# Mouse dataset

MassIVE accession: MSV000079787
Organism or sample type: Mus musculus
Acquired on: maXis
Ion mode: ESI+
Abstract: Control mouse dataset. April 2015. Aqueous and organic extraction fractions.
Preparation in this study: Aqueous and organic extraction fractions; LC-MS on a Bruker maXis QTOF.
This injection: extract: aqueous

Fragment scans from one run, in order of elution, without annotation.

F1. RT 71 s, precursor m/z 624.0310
622.0284 999
540.0070 166
477.9895 60
475.9939 51
393.9712 41
558.0148 34
455.9871 34

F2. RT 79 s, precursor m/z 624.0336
622.0294 999
540.0053 108
477.9895 51
393.9698 41
475.9918 36
558.0159 35

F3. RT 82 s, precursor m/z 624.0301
622.0288 999
540.0057 146
477.9891 74
558.0151 48
475.9915 38
331.9560 34
624.0352 31

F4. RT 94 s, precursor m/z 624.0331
622.0294 999
540.0053 119
477.9885 53
558.0181 50
393.9709 48
624.0350 38

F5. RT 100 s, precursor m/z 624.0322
622.0280 999
540.0038 112
477.9872 57
558.0180 41
475.9916 39
393.9688 36
455.9849 34

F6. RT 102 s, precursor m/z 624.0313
622.0295 999
540.0057 110
477.9897 52
558.0159 44
475.9908 38
393.9713 30

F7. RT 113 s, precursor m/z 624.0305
622.0291 999
540.0065 135
477.9872 74
475.9916 51
455.9873 40
558.0100 37
624.0316 36

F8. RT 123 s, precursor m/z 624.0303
622.0292 999
540.0033 119
477.9870 68
558.0140 43
475.9923 35
455.9879 35
393.9698 33

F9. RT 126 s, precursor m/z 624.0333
622.0294 999
540.0050 140
477.9866 59
558.0160 46
475.9942 37
455.9844 30

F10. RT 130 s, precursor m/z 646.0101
644.0077 999
331.2142 192
271.0449 163
509.3491 156
506.3486 150
378.9349 148
391.2446 148
306.8994 144
445.9746 140
442.9453 135
415.2328 125
329.9405 123
514.1078 121
251.9347 119
523.0677 117
537.3516 117
416.1701 115
429.4781 115
447.9059 115
337.2029 113
425.6551 113
548.0662 111
409.3973 106
457.7736 104
242.0730 102
468.5411 102
438.2623 100
452.5341 100
602.0283 100
245.1109 98
371.1955 98
406.4710 96
358.2052 92
362.8949 92
587.2701 92
286.9904 90

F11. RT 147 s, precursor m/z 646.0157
644.0085 999
461.9008 152
391.3630 134
452.6911 132
246.9498 125
392.0169 125
477.6754 125
456.0085 124
600.2526 122
419.9222 120
163.0712 111
418.9603 107
460.0549 107
572.9242 106
610.9589 106
310.8591 104
516.9279 104
294.9855 102
479.1598 102
513.1069 102
621.7448 102
473.9982 100
514.6273 100
642.7368 100
198.1479 98
463.8491 98
597.3549 98
454.0037 97
507.5234 97
166.9725 95
407.0253 93
571.3675 93
622.0065 93
179.0492 91
240.8702 91
337.1995 91

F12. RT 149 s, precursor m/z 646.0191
644.0070 999
530.5732 148
471.5488 140
578.9949 130
386.9422 123
459.2122 122
560.4543 119
622.0498 117
615.8928 115
465.5435 114
400.2916 112
407.9652 109
554.8947 109
466.4113 107
355.3109 106
474.3968 106
301.1495 102
289.9279 101
527.8719 101
528.4437 101
595.9061 101
633.6465 101
260.9828 99
522.4946 99
446.5088 97
160.0784 93
499.9828 93
484.5768 91
273.1691 89
431.0760 89
495.7464 89
473.2314 88
482.9310 88
374.1694 86
131.0052 84
646.0153 84

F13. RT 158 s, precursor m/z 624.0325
622.0287 999
540.0056 127
558.0133 49
477.9885 42
393.9707 41
455.9875 33
475.9953 31

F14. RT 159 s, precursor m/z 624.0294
622.0285 999
540.0040 141
477.9908 64
558.0150 63
455.9880 40
475.9895 35
393.9734 33
624.0316 32

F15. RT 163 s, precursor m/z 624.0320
622.0281 999
540.0060 118
558.0185 46
477.9899 37
393.9723 36

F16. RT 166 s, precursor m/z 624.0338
622.0292 999
540.0052 131
558.0145 59
477.9888 47
393.9674 37
475.9933 35
541.0088 32

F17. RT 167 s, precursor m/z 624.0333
622.0282 999
540.0067 150
477.9876 65
558.0170 46
393.9676 38
475.9922 36
413.9726 33
455.9860 30

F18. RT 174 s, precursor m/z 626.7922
624.0352 999
623.0392 524
625.0382 330
541.0179 312
360.1607 295
272.1634 280
171.0709 267
159.0719 250
622.0320 245
326.1629 242
136.0774 240
216.0928 215
298.1591 210
490.2359 210
329.1226 207
286.1499 202
540.0679 192
549.2841 192
433.3930 187
382.1185 185
102.1201 177
542.0284 177
492.2474 175
283.1411 172
353.1869 172
525.3234 170
257.1261 167
398.1776 167
535.8765 167
147.1099 165
245.9810 165
403.8992 165
420.6523 165
587.2896 165
190.0820 162
330.2262 162

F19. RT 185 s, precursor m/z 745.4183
745.4177 999
241.0862 162
253.1632 137
550.3655 111
617.3397 107
701.3958 106
173.1018 99
625.5713 97
674.5441 97
423.4898 96
534.7850 92
599.3845 92
450.0312 91
617.8845 91
243.1345 89
502.8704 89
545.8413 88
228.1469 86
277.0211 86
547.9077 86
699.6357 86
455.2392 85
227.0330 84
116.0717 82
440.1600 82
440.2101 82
527.1403 82
444.2531 81
141.0992 80
541.2944 80
555.3184 80
381.2357 78
396.1570 78
423.1991 78
545.8046 78
494.8913 77

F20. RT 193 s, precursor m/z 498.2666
129.1011 999
187.1434 765
212.0985 269
218.0847 269
101.0683 266
188.1448 247
171.1099 220
280.1237 210
414.8269 210
181.0948 205
354.6773 197
215.1327 192
235.1586 190
485.8875 187
279.1552 185
327.1827 185
387.1846 183
328.0417 175
341.1725 175
370.0997 175
355.0520 173
316.1832 170
476.8968 170
321.8675 168
414.8639 168
488.3561 168
211.0707 165
336.1403 165
457.1522 165
265.1501 163
270.1021 163
275.8798 160
88.0445 158
129.9934 158
149.0619 158
238.1411 158

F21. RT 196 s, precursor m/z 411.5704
136.0756 999
129.1026 539
226.1561 358
169.1329 200
407.2342 196
197.1289 195
297.1959 180
341.2336 170
137.0788 166
310.1757 166
207.1116 143
227.1622 138
323.2329 135
169.0981 129
296.2002 115
164.1326 106
122.1486 97
131.0143 96
244.0682 94
311.8141 94
319.1940 94
142.0401 90
240.1786 90
120.0775 88
89.1121 86
239.1003 85
312.0917 84
169.1604 82
209.1494 82
225.1311 82
299.2116 82
398.2117 82
71.0833 81
116.0867 81
235.1134 81
293.1493 81

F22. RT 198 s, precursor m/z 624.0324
622.0282 999
540.0065 129
477.9911 52
393.9681 41
475.9934 41
558.0174 37

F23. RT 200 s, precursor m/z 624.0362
622.0288 999
540.0059 145
477.9895 70
558.0152 40
393.9703 37
624.0333 36
413.9775 31
455.9875 31

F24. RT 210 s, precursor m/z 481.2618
481.2600 999
179.0464 204
113.0708 191
129.1054 185
387.6981 178
213.0953 170
351.7036 168
385.2645 162
469.2437 160
387.2240 157
294.1519 155
130.0524 151
224.1068 151
260.9635 151
474.5354 149
147.0495 147
362.0804 145
391.3510 145
354.9133 143
95.0624 136
111.0708 136
100.0849 134
186.1051 134
369.1049 134
136.0772 132
170.0857 132
172.1032 132
298.7126 132
434.6659 132
458.7323 132
159.0954 130
180.0865 130
351.8902 130
464.2389 130
257.0782 128
276.0846 128

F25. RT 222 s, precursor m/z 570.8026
129.1020 999
136.0763 358
215.1377 304
227.1010 296
227.0731 243
244.1221 227
240.1337 215
414.2092 210
171.1099 204
199.0734 202
366.2505 198
186.1297 196
130.1012 194
226.1226 192
183.1495 184
415.1781 180
250.1154 176
342.6740 176
155.0766 170
466.2136 170
556.2763 170
558.5150 170
110.0694 168
275.2095 163
435.0726 161
369.0706 155
391.2212 155
517.9870 155
257.2059 153
331.1636 149
328.1680 147
484.9317 147
140.9952 145
388.3881 145
393.9102 145
264.0876 143

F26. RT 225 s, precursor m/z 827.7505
129.1021 999
226.1168 310
213.0842 244
240.1326 197
313.1837 157
344.1242 155
187.0708 123
217.0829 120
183.1493 112
185.0919 112
244.1278 106
415.1653 98
258.1091 87
216.1342 84
827.7502 82
544.2042 79
355.1613 75
585.2491 71
106.0502 70
442.2330 66
209.0921 63
258.1435 63
215.1389 63
159.0747 62
515.2716 61
825.4258 56
774.1417 55
337.1440 55
227.1182 54
325.1871 53
764.8959 52
327.1705 51
230.1135 51
241.0820 50
356.1609 50
387.1699 49

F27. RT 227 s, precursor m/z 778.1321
316.1125 999
387.1476 773
227.0668 700
288.1163 599
245.0777 543
133.0604 516
143.1178 345
244.0910 302
199.0693 255
159.0737 226
317.1129 222
259.0882 217
143.0777 190
388.1661 180
330.1682 176
459.1705 169
129.1000 168
333.1379 168
171.0719 166
226.0814 166
369.1315 166
187.0709 163
258.1040 163
262.1027 163
217.0793 157
171.1093 155
660.1078 155
286.1459 149
304.1125 149
203.0710 147
312.1083 146
286.1001 142
460.1783 141
144.0692 138
708.3644 138
189.0860 135

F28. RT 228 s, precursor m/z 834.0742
129.1023 999
226.1156 675
473.2185 348
139.0858 280
219.0822 273
213.0835 264
240.1358 249
244.0961 198
313.1830 196
230.1119 193
185.0950 179
544.2079 174
831.7600 174
244.1309 167
444.2182 165
327.1710 162
832.2935 160
344.1254 159
222.1150 157
744.3687 155
806.3404 155
819.6807 155
822.7609 152
831.8647 152
259.0899 150
769.8868 150
201.0889 148
553.2500 147
645.2548 145
818.9694 145
502.0228 141
640.8253 141
514.2657 140
747.6955 140
713.1503 138
782.3284 138

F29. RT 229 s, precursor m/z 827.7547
129.1022 999
226.1172 267
213.0855 205
244.1286 184
240.1332 157
183.1497 122
313.1870 108
217.0828 104
185.0939 85
187.0711 84
442.2301 79
774.3827 74
102.0547 73
240.0980 70
543.2754 69
159.0760 68
359.1581 60
344.1258 58
235.0939 58
619.3030 57
212.1023 57
325.1888 57
355.1599 57
415.1633 56
258.1084 54
373.1767 54
216.1343 53
332.1336 53
601.2962 53
827.7444 53
222.1231 52
656.3654 52
514.2600 50
773.6445 50
230.1145 50
258.1443 49

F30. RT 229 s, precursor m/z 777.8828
227.0629 999
316.1119 617
245.0778 450
387.1472 440
133.0601 392
317.1195 346
143.1172 330
144.0650 329
159.0748 280
215.0998 259
262.1044 250
286.0993 244
189.0873 242
157.0810 232
129.1048 209
315.1312 209
388.1508 207
367.1750 200
154.0477 198
324.1317 192
217.0818 190
201.0819 188
187.0729 184
270.1084 184
636.1638 184
776.3635 177
425.1954 165
201.1172 160
516.8506 160
288.1224 156
725.9093 156
228.0712 152
357.1732 152
649.6014 152
240.0919 150
413.2359 150

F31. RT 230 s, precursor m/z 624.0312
622.0289 999
540.0060 121
129.1018 72
477.9890 60
558.0159 45
393.9724 42
624.0372 40

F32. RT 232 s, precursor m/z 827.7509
129.1021 999
226.1186 375
213.0865 201
244.1288 171
344.1307 156
240.1334 138
106.0498 135
217.0801 133
185.0895 126
183.1528 110
258.1067 107
216.1344 105
211.1408 97
313.1874 97
355.1581 94
585.2430 94
209.0943 91
258.1443 89
543.2712 88
819.4305 86
773.8885 85
227.0652 83
187.1421 82
295.1404 81
774.3903 80
295.1820 79
187.0720 78
242.1824 78
514.2667 75
711.6865 73
325.1782 72
619.3066 71
201.0818 71
712.3969 70
672.3300 69
774.1502 69

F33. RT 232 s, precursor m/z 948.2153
316.1125 999
387.1497 534
227.0667 400
288.1184 297
486.2158 211
245.0785 164
286.1002 145
388.1586 144
943.4184 136
129.1031 134
317.1139 133
948.2180 127
259.1011 126
503.1830 125
227.1041 124
286.1377 124
133.0582 122
215.1363 119
230.1474 114
228.0600 109
159.0776 104
502.1686 103
672.8809 100
217.0835 97
521.7441 97
645.2919 92
935.9074 92
258.1077 91
724.4428 91
215.0991 90
494.2054 89
199.0641 87
919.9752 87
802.1978 85
458.2038 84
685.3593 84

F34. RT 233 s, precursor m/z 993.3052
129.1018 999
244.1328 530
226.1145 404
387.1692 318
217.0844 231
240.1357 226
316.1126 212
187.0729 209
936.9833 207
932.7501 190
355.1570 185
832.2650 183
946.9478 180
831.4182 178
755.0823 176
950.8161 176
921.4608 173
326.1269 171
631.9542 171
738.8787 171
797.3463 171
798.1501 171
826.4356 169
981.5730 169
594.3135 166
607.3511 166
784.0761 166
374.1193 164
479.7477 164
525.1455 164
966.8325 164
106.0570 161
827.8385 161
905.5089 161
945.2521 161
967.8539 161

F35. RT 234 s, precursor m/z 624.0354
622.0294 999
540.0046 156
558.0187 55
477.9868 53
129.1023 51
455.9864 37
415.9704 36
393.9687 31
541.0074 30

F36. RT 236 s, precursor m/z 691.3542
147.0747 999
635.2747 793
231.1212 775
209.1355 521
110.0711 341
260.1620 290
129.1048 245
143.1120 245
130.0464 238
227.0630 231
102.0584 229
141.1015 229
258.1153 229
515.2547 213
618.2671 210
398.2197 208
416.6775 206
654.7653 201
186.1241 199
648.3238 199
430.2831 194
272.1345 190
255.1121 187
446.1991 187
514.9430 187
520.5856 187
666.7310 185
171.1099 183
391.4770 183
452.2167 183
681.9977 183
681.5560 181
343.1531 178
439.4339 174
685.6585 174
412.1847 169

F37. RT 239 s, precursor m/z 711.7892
129.1020 999
226.1199 313
213.0840 289
313.1839 233
183.1471 227
585.2526 204
106.0500 193
240.1349 180
543.2658 161
344.1260 160
244.1280 157
586.2429 156
185.0896 153
130.1071 145
656.3657 144
216.1337 142
129.0628 138
373.1790 138
235.0953 122
368.1901 118
195.0851 116
442.2344 114
242.1890 113
544.2062 113
480.2118 112
344.1816 110
610.3043 110
215.1376 109
560.3460 108
141.1017 105
443.2108 105
141.0637 104
224.1216 104
586.2501 104
199.0704 102
240.1004 102

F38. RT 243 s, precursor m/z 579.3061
226.1534 999
233.1633 619
129.1018 492
187.1060 492
120.0801 354
261.1620 352
243.1384 307
166.0889 304
330.1213 264
383.1501 264
173.0598 262
387.1362 247
472.2772 247
189.1237 224
195.0809 214
349.1404 214
405.2202 212
343.9609 205
302.1423 202
525.3264 202
136.0755 200
473.2852 197
315.6600 190
390.1992 190
537.7255 181
284.2290 178
229.9391 174
470.2617 174
185.0884 171
215.1037 171
240.1663 169
513.7830 169
354.2012 166
456.7012 166
551.2157 166
130.1057 164

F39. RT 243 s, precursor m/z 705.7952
129.1005 999
569.2510 292
530.1843 288
213.0870 248
120.0806 228
369.1732 209
129.0672 205
171.1096 203
226.1188 189
643.9948 183
207.1139 172
104.0528 166
327.1962 162
350.1367 159
688.3950 159
456.2431 158
171.0768 156
187.1471 154
222.1195 153
240.1301 151
244.1272 151
401.1459 150
524.3097 146
644.2762 146
660.3484 146
699.3462 146
201.1221 143
227.1214 141
689.8892 141
185.0911 140
557.2900 138
592.2998 130
159.0771 129
197.1280 129
591.3199 129
609.8578 129

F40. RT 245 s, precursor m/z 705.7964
129.1015 999
244.1273 403
226.1181 291
207.1133 223
213.0863 202
104.0522 188
215.1387 185
187.1448 174
231.1011 169
569.2651 163
570.2667 163
300.1611 162
197.1315 161
242.1864 153
644.0119 148
102.0531 138
120.0774 134
352.1891 132
430.2143 129
456.2488 124
171.1147 119
159.0781 118
304.0938 118
157.1284 117
263.1040 113
341.1873 113
644.0765 110
187.0696 109
170.0495 107
214.1183 107
275.1331 107
500.2329 106
588.3562 106
592.3088 105
371.2302 102
139.0860 99
